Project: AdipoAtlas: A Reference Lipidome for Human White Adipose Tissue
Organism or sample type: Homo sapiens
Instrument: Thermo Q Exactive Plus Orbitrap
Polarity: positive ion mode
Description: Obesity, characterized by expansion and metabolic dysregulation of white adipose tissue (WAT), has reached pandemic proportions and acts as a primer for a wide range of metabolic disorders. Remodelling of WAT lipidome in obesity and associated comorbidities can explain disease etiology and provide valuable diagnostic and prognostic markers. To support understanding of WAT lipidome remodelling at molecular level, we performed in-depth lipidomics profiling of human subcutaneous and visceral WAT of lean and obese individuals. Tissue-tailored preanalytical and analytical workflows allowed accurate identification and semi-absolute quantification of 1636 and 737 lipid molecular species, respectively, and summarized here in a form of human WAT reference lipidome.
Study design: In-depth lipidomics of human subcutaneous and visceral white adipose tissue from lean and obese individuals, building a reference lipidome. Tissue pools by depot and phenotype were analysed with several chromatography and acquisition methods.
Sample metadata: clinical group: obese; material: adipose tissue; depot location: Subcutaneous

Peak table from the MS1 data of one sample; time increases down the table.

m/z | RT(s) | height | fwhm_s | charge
980.594 | 371 | 1.4e6 | 8 | -
787.794 | 371 | 1.1e6 | 4 | 2
852.551 | 371 | 9.6e5 | 9 | 1
828.796 | 371 | 8.9e5 | 5 | 2
623.788 | 371 | 8.7e5 | 4 | -
1142.585 | 371 | 8.5e5 | 5 | -
870.804 | 371 | 7.4e5 | 4 | -
534.972 | 371 | 7.4e5 | 5 | -
501.260 | 371 | 7.1e5 | 11 | -
632.978 | 371 | 6.9e5 | 6 | -
787.983 | 371 | 6.6e5 | 3 | -
435.979 | 371 | 6.0e5 | 10 | -
246.951 | 371 | 6.0e5 | 5 | -
556.996 | 371 | 5.8e5 | 7 | -
830.306 | 371 | 5.6e5 | 4 | -
228.022 | 371 | 5.3e5 | 11 | -
427.991 | 371 | 5.3e5 | 7 | -
474.993 | 371 | 4.8e5 | 8 | -
189.002 | 371 | 4.3e5 | 5 | -
790.576 | 372 | 1.5e6 | 4 | -
768.959 | 372 | 1.1e6 | 4 | -
727.957 | 372 | 7.4e5 | 7 | -
446.956 | 372 | 6.1e5 | 6 | -
268.977 | 372 | 5.2e5 | 4 | -
552.961 | 372 | 3.4e5 | 2 | -
234.056 | 372 | 3.0e5 | 8 | -
410.930 | 372 | 2.6e5 | 5 | -
940.601 | 372 | 9.9e5 | 10 | -
976.563 | 372 | 7.1e5 | 6 | -
269.014 | 372 | 6.2e5 | 4 | -
746.434 | 372 | 5.0e5 | 5 | -
1058.566 | 372 | 4.8e5 | 4 | -
877.515 | 372 | 4.4e5 | 4 | -
938.794 | 372 | 4.4e5 | 4 | -
638.999 | 372 | 4.1e5 | 5 | -
843.606 | 372 | 3.8e5 | 7 | -
924.606 | 372 | 3.5e5 | 4 | -
575.017 | 372 | 3.3e5 | 5 | -
747.295 | 372 | 3.0e5 | 3 | 2
157.975 | 373 | 1.5e6 | 4 | -
244.954 | 373 | 1.5e6 | 8 | -
1144.600 | 373 | 9.1e5 | 5 | -
856.790 | 373 | 7.5e5 | 5 | 2
550.975 | 373 | 7.3e5 | 10 | -
966.577 | 373 | 5.9e5 | 6 | -
981.597 | 373 | 5.8e5 | 8 | -
1006.572 | 373 | 5.3e5 | 3 | -
201.991 | 373 | 3.3e5 | 6 | -
492.933 | 373 | 3.1e5 | 3 | -
238.067 | 373 | 8.5e5 | 5 | -
790.461 | 373 | 7.9e5 | 3 | -
364.953 | 373 | 7.3e5 | 10 | -
885.579 | 373 | 6.9e5 | 4 | -
815.788 | 373 | 6.5e5 | 4 | -
927.267 | 373 | 5.7e5 | 2 | -
501.761 | 373 | 5.0e5 | 11 | -
980.296 | 373 | 4.1e5 | 5 | -
800.556 | 373 | 4.1e5 | 6 | -
299.009 | 373 | 4.0e5 | 4 | -
184.889 | 373 | 3.6e5 | 7 | -
788.486 | 373 | 3.4e5 | 12 | -
979.530 | 373 | 3.2e5 | 8 | -
803.761 | 373 | 3.2e5 | 4 | -
834.602 | 374 | 2.9e6 | 5 | -
938.586 | 374 | 1.8e6 | 7 | 1
774.787 | 374 | 1.6e6 | 3 | 2
610.781 | 374 | 9.9e5 | 5 | 2
936.570 | 374 | 9.2e5 | 5 | -
498.782 | 374 | 8.3e5 | 4 | -
363.955 | 374 | 6.2e5 | 6 | -
897.791 | 374 | 6.2e5 | 2 | -
348.895 | 374 | 5.3e5 | 4 | -
509.814 | 374 | 4.3e5 | 6 | -
246.924 | 374 | 4.3e5 | 6 | -
1020.588 | 374 | 4.2e5 | 6 | -
845.264 | 374 | 3.9e5 | 4 | -
900.682 | 374 | 3.7e5 | 6 | -
1116.569 | 374 | 1.9e6 | 5 | 1
733.785 | 374 | 9.6e5 | 5 | 2
514.268 | 374 | 6.1e5 | 6 | -
941.605 | 374 | 6.1e5 | 5 | -
953.065 | 374 | 4.6e5 | 4 | -
200.947 | 374 | 3.4e5 | 7 | -
947.083 | 374 | 3.0e5 | 4 | -
479.749 | 374 | 2.7e5 | 3 | -
854.567 | 375 | 1.7e6 | 7 | 1
780.590 | 375 | 1.3e6 | 7 | 1
884.575 | 375 | 1.2e6 | 5 | -
282.950 | 375 | 8.2e5 | 12 | -
993.563 | 375 | 5.7e5 | 4 | -
905.579 | 375 | 4.7e5 | 3 | -
883.566 | 375 | 4.4e5 | 4 | 2
263.985 | 375 | 4.2e5 | 11 | -
185.115 | 375 | 4.0e5 | 15 | -
1035.067 | 375 | 3.5e5 | 4 | -
328.927 | 375 | 3.4e5 | 6 | -
885.076 | 375 | 3.4e5 | 4 | -
933.067 | 375 | 3.3e5 | 6 | -
967.584 | 375 | 3.2e5 | 3 | -
950.547 | 375 | 3.1e5 | 4 | -
926.584 | 375 | 2.4e5 | 5 | -
280.954 | 375 | 2.3e6 | 12 | -
803.575 | 375 | 1.6e6 | 6 | -
868.544 | 375 | 1.2e6 | 6 | -
157.084 | 375 | 8.4e5 | 11 | -
164.921 | 375 | 7.9e5 | 9 | -
912.063 | 375 | 7.5e5 | 5 | -
801.563 | 375 | 4.8e5 | 5 | 2
171.099 | 375 | 4.5e5 | 12 | -
966.072 | 375 | 3.6e5 | 4 | -
1158.580 | 375 | 3.1e5 | 4 | -
755.798 | 375 | 3.0e5 | 4 | -
844.076 | 375 | 2.9e5 | 5 | -
946.076 | 375 | 2.8e5 | 3 | -
158.027 | 376 | 2.0e6 | 8 | -
871.061 | 376 | 1.0e6 | 4 | 1
1160.596 | 376 | 6.6e5 | 5 | -
804.531 | 376 | 5.1e5 | 8 | -
511.790 | 376 | 4.7e5 | 5 | -
1076.576 | 376 | 4.4e5 | 8 | 1
632.794 | 376 | 4.2e5 | 5 | 2
413.139 | 376 | 3.6e5 | 4 | -
1193.352 | 376 | 3.3e5 | 4 | 2
174.014 | 376 | 3.0e5 | 6 | -
974.070 | 376 | 3.0e5 | 3 | 2
298.347 | 376 | 2.8e5 | 10 | -
215.126 | 376 | 2.6e5 | 8 | -
823.071 | 376 | 7.3e5 | 5 | 2
1015.577 | 376 | 4.2e5 | 3 | 1
549.647 | 376 | 3.6e5 | 5 | -
821.562 | 376 | 2.6e5 | 5 | -
996.589 | 377 | 2.6e6 | 6 | 1
789.058 | 377 | 1.8e6 | 4 | 1
809.562 | 377 | 1.6e6 | 5 | 2
222.005 | 377 | 1.3e6 | 15 | -
892.572 | 377 | 1.2e6 | 5 | 2
994.573 | 377 | 9.3e5 | 7 | 1
1078.592 | 377 | 9.1e5 | 6 | 1
933.573 | 377 | 6.9e5 | 6 | 1
386.202 | 377 | 6.3e5 | 6 | -
281.952 | 377 | 5.5e5 | 10 | -
846.597 | 377 | 4.7e5 | 3 | -
184.073 | 377 | 4.2e5 | 5 | -
822.094 | 377 | 3.8e5 | 2 | -
955.585 | 377 | 3.8e5 | 8 | -
239.978 | 377 | 3.2e5 | 17 | -
997.090 | 377 | 3.1e5 | 4 | -
788.051 | 377 | 2.7e5 | 2 | -
808.554 | 377 | 6.4e5 | 4 | 2
861.618 | 377 | 6.2e5 | 7 | -
869.547 | 377 | 5.5e5 | 6 | -
842.567 | 377 | 5.3e5 | 6 | 1
774.541 | 377 | 4.1e5 | 5 | -
891.059 | 377 | 3.7e5 | 3 | 2
932.566 | 377 | 3.6e5 | 3 | -
214.095 | 377 | 3.3e5 | 3 | -
942.616 | 377 | 2.7e5 | 6 | -
1192.345 | 377 | 2.7e5 | 2 | -
157.975 | 378 | 2.9e6 | 4 | -
844.582 | 378 | 6.7e5 | 6 | 2
402.765 | 378 | 5.8e5 | 6 | -
992.558 | 378 | 5.0e5 | 8 | -
814.612 | 378 | 2.9e5 | 4 | -
509.312 | 378 | 8.4e5 | 7 | -
198.951 | 378 | 6.6e5 | 12 | -
391.158 | 378 | 5.1e5 | 6 | -
743.957 | 378 | 4.0e5 | 5 | 2
915.087 | 378 | 3.4e5 | 4 | -
847.098 | 378 | 3.3e5 | 3 | 2
914.080 | 378 | 3.2e5 | 4 | -
873.078 | 378 | 3.1e5 | 4 | -
956.089 | 378 | 3.0e5 | 4 | -
833.084 | 379 | 2.5e6 | 5 | 1
831.069 | 379 | 2.1e6 | 4 | -
159.970 | 379 | 1.6e6 | 7 | -
830.060 | 379 | 7.8e5 | 7 | -
824.583 | 379 | 6.0e5 | 5 | -
474.793 | 379 | 5.6e5 | 8 | -
874.086 | 379 | 4.1e5 | 5 | -
752.559 | 379 | 3.6e5 | 7 | 1
1192.847 | 379 | 2.5e5 | 4 | -
910.554 | 379 | 2.6e6 | 6 | 1
832.076 | 379 | 2.2e6 | 5 | -
813.609 | 379 | 1.5e6 | 5 | -
285.949 | 379 | 2.7e5 | 9 | -
818.606 | 380 | 2.1e6 | 13 | -
424.778 | 380 | 9.1e5 | 6 | 2
900.570 | 380 | 6.2e5 | 5 | 1
741.480 | 380 | 6.1e5 | 15 | 1
844.619 | 380 | 5.0e5 | 8 | 1
846.635 | 380 | 4.4e5 | 5 | -
423.770 | 380 | 3.7e5 | 6 | -
826.535 | 380 | 3.6e5 | 5 | 1
850.668 | 380 | 3.4e5 | 4 | -
347.270 | 380 | 3.1e5 | 5 | -
864.543 | 380 | 2.7e5 | 6 | -
860.070 | 380 | 2.3e5 | 4 | -
796.555 | 380 | 1.1e6 | 5 | 2
198.989 | 380 | 9.4e5 | 19 | -
812.077 | 380 | 8.9e5 | 8 | 1
